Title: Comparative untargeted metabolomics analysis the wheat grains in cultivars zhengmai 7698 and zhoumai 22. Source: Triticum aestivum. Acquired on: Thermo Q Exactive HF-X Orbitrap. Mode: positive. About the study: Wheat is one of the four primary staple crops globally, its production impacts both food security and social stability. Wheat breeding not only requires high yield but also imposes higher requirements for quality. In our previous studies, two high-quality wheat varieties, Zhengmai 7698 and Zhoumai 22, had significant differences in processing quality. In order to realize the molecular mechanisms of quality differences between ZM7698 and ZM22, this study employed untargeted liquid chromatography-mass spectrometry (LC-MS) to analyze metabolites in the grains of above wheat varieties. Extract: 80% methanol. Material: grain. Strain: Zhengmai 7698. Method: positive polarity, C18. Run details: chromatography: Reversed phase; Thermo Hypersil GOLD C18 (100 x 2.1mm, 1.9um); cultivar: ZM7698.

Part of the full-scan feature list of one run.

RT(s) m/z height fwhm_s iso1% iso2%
598 770.5018 5.6e6 15 - -
598 305.3166 4.0e6 2 - -
598 668.4549 3.9e6 7 - -
599 881.7376 9.1e6 4 49 -
599 457.3497 6.4e6 12 - -
599 531.4857 4.4e6 5 - -
599 116.9861 2.0e7 6 - -
599 363.2872 6.8e6 7 - -
599 453.3551 5.6e6 5 - -
599 689.4035 4.8e6 5 - -
599 441.2979 3.4e6 40 - -
600 379.3358 2.0e7 4 31 -
600 606.4829 1.8e7 5 42 -
600 304.2055 1.4e7 2 - -
600 769.4988 1.2e7 25 - -
600 282.2296 1.1e7 3 - -
600 304.3272 1.0e7 4 - -
600 584.4892 6.5e6 5 - -
600 257.2670 4.9e6 9 - -
600 501.3761 4.2e6 17 - -
600 337.2051 1.3e7 5 - -
600 696.4246 1.1e7 5 30 -
600 997.6439 4.6e6 5 58 -
600 411.3621 4.2e6 7 - -
600 760.4865 4.1e6 10 - -
600 369.2977 4.1e6 17 - -
600 568.5666 3.6e6 6 - -
601 621.4167 1.1e7 5 43 -
601 929.6549 1.0e7 4 61 -
601 605.4524 8.0e6 5 47 -
601 335.1668 7.8e6 5 - -
601 1106.7740 6.7e6 7 62 -
601 487.2973 6.3e6 5 - -
601 303.9840 3.9e6 4 - -
601 335.2431 1.9e7 5 27 13
601 693.3247 1.1e7 5 52 -
601 866.6688 4.7e6 22 - -
601 243.1105 4.2e6 11 - -
601 281.2476 4.1e6 5 - -
601 650.4394 4.1e6 6 - -
601 389.3021 3.9e6 6 - -
602 695.4208 2.2e7 6 - -
602 679.4755 1.3e7 12 39 -
602 227.1157 6.1e6 19 - -
602 817.5430 6.0e6 15 - -
602 529.1735 6.0e6 10 - -
602 413.3238 5.7e6 27 - -
602 391.3187 5.3e6 5 - -
602 349.2717 4.9e6 5 - -
602 579.3867 4.4e6 7 - -
602 377.3024 4.3e6 6 - -
602 341.1853 4.1e6 5 - -
602 681.5052 4.0e6 3 - -
602 675.4869 3.3e6 3 - -
602 425.3046 3.3e6 5 - -
603 303.2298 1.7e7 6 - -
603 387.1817 1.5e7 7 29 -
603 592.4991 1.0e7 11 22 -
603 791.4804 7.2e6 26 - -
603 263.2372 6.8e6 10 - -
603 367.2697 4.9e6 6 - -
603 437.1933 4.8e6 22 - -
603 831.3956 4.4e6 6 - -
603 703.4751 4.3e6 4 - -
603 687.4799 4.2e6 6 - -
603 838.5574 4.1e6 8 63 -
603 365.2005 3.5e6 4 - -
603 757.3912 3.4e6 5 - -
603 655.4892 3.4e6 8 - -
603 301.1411 2.0e7 78 - -
603 383.3673 1.3e7 9 33 -
603 339.2896 9.5e6 5 23 -
603 435.3235 9.3e6 5 32 -
603 357.3000 7.2e6 5 - -
603 455.1691 7.0e6 9 29 -
603 278.2455 6.7e6 22 - -
603 311.2190 6.7e6 42 - -
603 447.2693 4.5e6 5 - -
603 413.3413 3.8e6 6 - -
604 409.2714 1.0e7 5 32 -
604 429.2976 8.2e6 5 31 -
604 438.3634 7.0e6 7 - -
604 523.1568 6.5e6 6 - -
604 800.5789 5.1e6 15 48 -
604 519.3252 4.7e6 16 - -
604 377.2663 4.4e6 17 - -
604 551.5510 3.7e6 4 - -
604 433.3441 3.5e6 6 - -
604 573.5333 4.5e6 4 - -
605 304.2445 9.4e6 5 - -
605 510.3555 9.1e6 8 37 -
605 597.1612 6.0e6 6 - -
605 542.3221 5.5e6 27 - -
605 710.5179 5.1e6 8 52 -
605 665.1486 5.1e6 6 - -
605 437.3601 2.2e7 8 - -
605 532.3374 1.2e7 6 30 -
605 267.1568 5.6e6 42 - -
605 227.1254 5.1e6 96 - -
605 822.5634 4.8e6 12 - -
605 445.2924 4.2e6 5 - -
605 479.3866 3.3e6 7 - -
606 512.5038 2.3e7 5 35 -
606 388.3549 2.1e7 7 27 -
606 872.5385 1.7e7 18 47 -
606 181.0384 7.7e6 26 - -
606 451.3184 6.2e6 5 29 -
606 401.3025 5.2e6 13 32 -
606 671.4854 5.2e6 9 - -
607 465.3343 6.4e6 9 41 -
607 410.7619 6.2e6 15 49 -
607 548.3715 5.9e6 6 40 -
607 874.5522 8.1e6 23 48 -
607 366.3731 7.0e6 8 31 -
607 471.2364 3.8e6 6 - -
607 562.5273 3.7e6 16 - -
608 587.4286 8.9e6 8 - -
608 570.3530 7.4e6 6 28 -
608 408.3083 6.9e6 5 29 -
608 509.3448 6.6e6 6 - -
608 1097.0491 6.3e6 9 34 -
608 250.1779 5.4e6 5 - -
608 539.5424 4.4e6 18 - -
608 203.0527 3.9e6 40 - -
608 425.3777 3.7e6 5 - -
610 1096.0457 6.9e6 11 - -
610 134.9965 5.9e6 32 - -
610 392.3129 4.9e6 5 - -
610 717.5271 3.5e6 9 - -
610 588.4315 3.4e6 9 - -
610 779.5584 2.0e7 15 - -
610 288.9220 1.8e7 16 - -
610 392.2469 4.2e6 9 - -
610 621.3012 4.1e6 7 37 -
610 281.2953 3.3e6 16 - -
611 291.2682 2.2e7 8 23 -
611 371.2943 7.2e6 4 28 -
611 356.9094 4.6e6 16 - -
611 643.2831 4.6e6 6 31 -
611 601.4790 4.6e6 7 44 -
611 497.3235 3.5e6 7 - -
611 273.2577 3.4e6 9 - -
611 573.1470 1.8e7 5 48 32
611 305.2453 7.9e6 5 22 -
611 445.2714 6.7e6 5 34 -
611 385.2260 6.3e6 5 - -
611 543.3503 4.8e6 5 - -
611 635.4649 4.3e6 12 - -
612 543.1001 7.1e6 7 49 32
613 409.2715 5.1e6 5 - -
613 459.2481 3.4e6 8 - -
613 430.9138 1.8e7 15 8 -
613 220.9347 9.8e6 17 - -
614 801.5481 1.3e7 11 - -
614 498.9013 9.8e6 15 - -
614 397.3829 7.7e6 10 33 -
614 294.9390 7.7e6 17 - -
614 861.5126 7.2e6 8 60 20
614 702.8636 5.1e6 14 - -
614 601.3723 4.3e6 5 36 -
614 441.3355 4.1e6 6 - -
614 515.2626 3.8e6 6 - -
614 103.0070 3.5e6 30 - -
614 165.0609 3.5e6 27 - -
614 351.2869 3.4e6 6 - -
614 463.3183 8.3e6 6 35 -
614 1175.8676 8.0e6 6 76 29
614 667.4154 6.0e6 9 44 -
614 696.3896 3.5e6 6 49 -
614 1152.0247 3.4e6 12 80 -
615 167.0228 4.6e6 31 - -
615 492.8841 3.7e6 15 - -
615 362.9262 1.3e7 16 - -
615 424.8968 6.5e6 15 - -
615 634.8759 6.4e6 14 - -
615 421.3286 6.0e6 5 20 -
615 327.2893 4.1e6 5 - -
616 566.8885 7.9e6 14 - -
617 495.3654 1.3e7 7 31 -
617 431.3132 4.0e6 5 - -
617 770.8505 3.7e6 14 - -
617 546.3524 8.6e6 7 29 -
617 405.2977 4.9e6 5 - -
617 539.3494 4.9e6 5 33 -
617 250.1778 4.3e6 5 - -
617 408.3082 4.0e6 4 - -
617 409.2924 3.7e6 6 - -
618 561.3756 6.9e6 7 31 -
618 460.4515 4.7e6 8 39 -
618 876.5697 9.1e6 23 46 18
618 533.2853 8.8e6 6 26 -
618 555.2668 8.7e6 6 25 -
619 270.2792 1.4e7 4 18 -
619 292.2611 1.3e7 5 18 -
619 545.3422 9.4e6 6 - -
619 315.2295 4.7e6 4 - -
619 399.3080 3.9e6 39 - -
620 425.3412 1.3e7 9 33 -
620 483.3678 6.1e6 6 27 -
620 641.1490 6.9e6 10 - -
620 379.3182 5.0e6 5 - -
621 631.4691 1.7e7 12 41 17
621 503.4436 1.1e7 24 35 -
621 647.4864 1.2e7 9 40 -
621 503.3711 8.7e6 6 27 -
622 685.4648 1.9e7 6 40 26
622 535.3600 5.6e6 5 44 -
622 645.4712 4.4e6 7 - -
622 373.2255 3.4e6 6 - -
622 1208.0032 1.5e7 6 75 37
622 551.4344 1.3e7 5 37 -
622 345.2309 1.2e7 6 22 -
622 951.7252 1.2e7 7 57 -
622 295.1947 7.2e6 6 - -
622 583.4604 7.0e6 4 - -
622 573.4173 6.6e6 5 39 -
622 669.4700 6.2e6 11 40 -
622 375.2192 6.2e6 6 - -
622 641.4042 6.1e6 5 38 -
622 1082.7738 4.5e6 5 82 -
622 745.4788 4.4e6 6 53 -
622 1086.8045 4.3e6 5 63 -
622 749.5071 3.8e6 6 55 -
622 361.2802 3.8e6 6 - -
622 605.4432 3.8e6 3 - -
622 421.3672 3.7e6 5 - -
622 185.0422 3.6e6 40 - -
622 925.6438 3.4e6 4 65 -
623 647.4210 2.4e7 5 34 -
623 683.4835 1.9e7 10 45 -
623 661.4647 1.9e7 8 48 -
623 375.2958 1.7e7 6 26 -
623 893.7181 1.5e7 5 52 17
623 259.2454 1.4e7 39 19 -
623 659.4489 1.1e7 7 41 -
623 789.5130 7.9e6 8 45 -
623 857.6567 7.5e6 4 54 -
623 677.4603 7.2e6 20 46 -
623 395.2079 7.1e6 7 - -
623 951.6015 6.1e6 5 60 -
623 611.5446 6.1e6 13 - -
623 363.1818 6.1e6 7 - -
623 762.5905 6.0e6 10 - -
623 927.7241 5.9e6 9 65 28
623 343.2694 5.7e6 5 - -
623 593.5160 5.4e6 9 43 -
623 403.3183 5.1e6 5 - -
623 783.3967 4.8e6 6 34 -
623 950.7144 4.1e6 10 - -
623 993.6280 3.7e6 4 - -
623 781.1886 3.6e6 9 66 60
623 709.3905 3.5e6 6 - -
623 851.6407 3.5e6 3 - -
623 603.3138 3.5e6 4 - -
624 449.3033 1.8e7 3 31 -
624 297.2982 1.1e7 5 - -
624 389.3390 9.3e6 6 29 -
624 715.4075 6.5e6 6 38 -
624 349.2715 5.9e6 8 - -
624 667.5270 4.1e6 11 65 -
624 433.4040 2.5e7 9 33 -
624 744.5495 1.9e7 23 - -
624 431.1692 8.4e6 9 23 -
624 338.2771 4.0e6 16 - -
624 851.3818 3.9e6 7 - -
625 539.3919 1.6e7 6 33 -
625 610.5405 1.5e7 13 - -
625 425.3774 1.2e7 5 32 -
625 562.1643 1.2e7 4 25 -
625 347.2944 6.5e6 5 - -
625 433.3076 4.9e6 7 - -
625 365.3028 4.8e6 8 - -
625 616.5463 4.6e6 9 - -
625 495.3088 4.0e6 6 - -
625 483.3823 3.5e6 4 - -
625 499.1565 7.1e6 9 - -
625 505.1739 6.8e6 9 - -
625 573.1635 5.5e6 9 - -
625 407.3672 4.7e6 5 - -
625 357.2956 3.5e6 7 - -
626 507.3655 1.1e7 7 29 -
626 780.5942 4.7e6 10 49 -
626 335.2920 4.6e6 5 - -
626 377.3030 3.8e6 11 - -
627 721.3567 7.6e6 5 47 -
627 463.3188 5.5e6 6 - -
627 481.3301 5.5e6 8 - -
627 334.3106 3.6e6 7 - -
627 1039.7934 2.3e7 4 65 27
627 463.2607 1.8e7 4 31 -
627 481.3656 1.1e7 5 38 -
627 467.3498 9.4e6 5 40 -
627 409.3463 6.7e6 10 38 -
627 221.1174 4.5e6 5 - -
627 517.3276 4.4e6 8 - -
627 369.2418 3.6e6 4 - -
628 356.2924 1.2e7 8 - -
628 343.2264 8.2e6 6 31 -
628 289.1800 4.0e6 5 - -
628 515.2752 3.8e6 5 - -
628 301.1798 3.7e6 3 - -
628 379.3183 1.9e7 5 27 -
628 429.2974 1.2e7 5 29 -
628 233.1175 9.9e6 5 - -
628 207.1017 9.5e6 6 - -
628 995.5913 4.0e6 8 75 -
629 455.3339 1.7e7 5 29 -
629 702.8639 5.3e6 7 - -
629 413.3028 4.5e6 5 - -
629 597.4339 3.9e6 3 - -
629 237.0795 3.5e6 36 - -
629 732.6259 1.3e7 4 65 15
629 498.9017 9.0e6 8 - -
629 294.9386 7.5e6 12 - -
629 401.3003 5.5e6 5 41 -
629 922.4777 5.0e6 7 - -
629 876.8003 3.8e6 5 73 -
630 443.3518 2.4e7 5 33 -
630 374.2641 1.7e7 6 27 -
630 786.5045 1.4e7 16 48 21
630 463.2814 8.3e6 12 - -
630 447.2569 7.3e6 5 - -
630 565.5665 5.9e6 8 35 -
630 585.4488 4.9e6 13 41 -
630 436.2351 4.4e6 5 - -
630 549.3772 4.2e6 9 - -
630 492.8840 3.3e6 5 - -
631 599.4645 8.5e6 8 37 -
631 748.6212 8.3e6 5 56 -
631 256.0792 5.5e6 45 - -
631 416.3216 4.3e6 5 - -
631 664.5847 1.7e7 5 45 -
631 400.2738 1.3e7 5 28 -
631 443.2687 1.1e7 5 20 -
631 566.8880 7.0e6 8 - -
631 405.2763 6.1e6 6 - -
631 634.8759 5.3e6 7 - -
631 322.2515 5.3e6 8 - -
631 390.7461 4.8e6 14 - -
632 540.5352 1.4e7 5 43 -
632 447.3232 4.7e6 5 - -
632 702.2131 4.6e6 6 - -
632 703.2142 4.0e6 5 58 -
632 284.2656 1.1e7 2 - -
632 437.2050 1.1e7 7 26 -
632 306.2440 9.9e6 3 - -
632 284.3346 6.9e6 4 - -
632 301.0755 5.9e6 57 - -
632 306.3215 5.4e6 4 - -
632 466.5340 5.1e6 5 42 -
632 284.2497 5.0e6 3 - -
632 854.4884 4.6e6 10 68 -
632 306.3152 3.7e6 3 - -
633 415.2221 8.1e6 8 - -
633 930.2258 5.1e6 10 86 45
633 451.3184 9.3e6 5 29 -
633 449.3021 4.9e6 8 - -
634 391.2843 1.3e7 5 25 -
634 718.6469 1.2e7 5 53 20
634 467.2442 1.2e7 5 38 -
634 745.5549 6.3e6 25 - -
634 696.5537 5.0e6 3 - -
634 776.5663 4.7e6 9 68 -
634 495.3084 4.5e6 5 - -
634 667.4545 4.1e6 5 33 -
634 677.5321 4.1e6 9 41 -
634 614.3405 3.6e6 6 - -
635 766.5315 1.4e7 18 - -
635 389.1977 6.6e6 5 - -
635 457.1846 6.0e6 5 - -
635 425.3234 6.0e6 5 - -
635 487.2790 4.1e6 8 - -
635 631.4650 1.7e7 4 46 -
635 764.5639 1.4e7 8 43 -
635 163.0390 1.1e7 6 - -
635 149.0233 9.7e6 7 - -
635 321.2103 9.1e6 5 21 -
635 699.4517 7.5e6 4 59 -
635 603.5334 7.2e6 25 - -
635 181.0496 6.4e6 6 - -
635 525.1726 5.4e6 6 - -
635 929.2250 5.1e6 9 - -
635 820.5470 5.0e6 20 - -
635 369.2849 4.8e6 5 - -
635 603.4657 4.4e6 3 - -
635 157.0835 4.3e6 41 - -
635 793.5531 3.5e6 8 - -
635 775.5324 3.4e6 7 - -
636 663.4807 1.1e7 11 36 -
636 743.4623 5.2e6 10 58 -
636 469.3657 3.5e6 5 - -
636 573.4880 1.1e7 15 39 -
636 467.3866 7.6e6 6 37 -
636 667.1638 6.8e6 6 24 -
636 531.1891 6.4e6 5 - -
636 599.1769 6.2e6 6 - -
636 481.3861 5.7e6 5 - -
636 1106.7748 5.1e6 4 52 46
636 419.3490 4.4e6 6 41 -
636 371.2925 4.0e6 3 - -
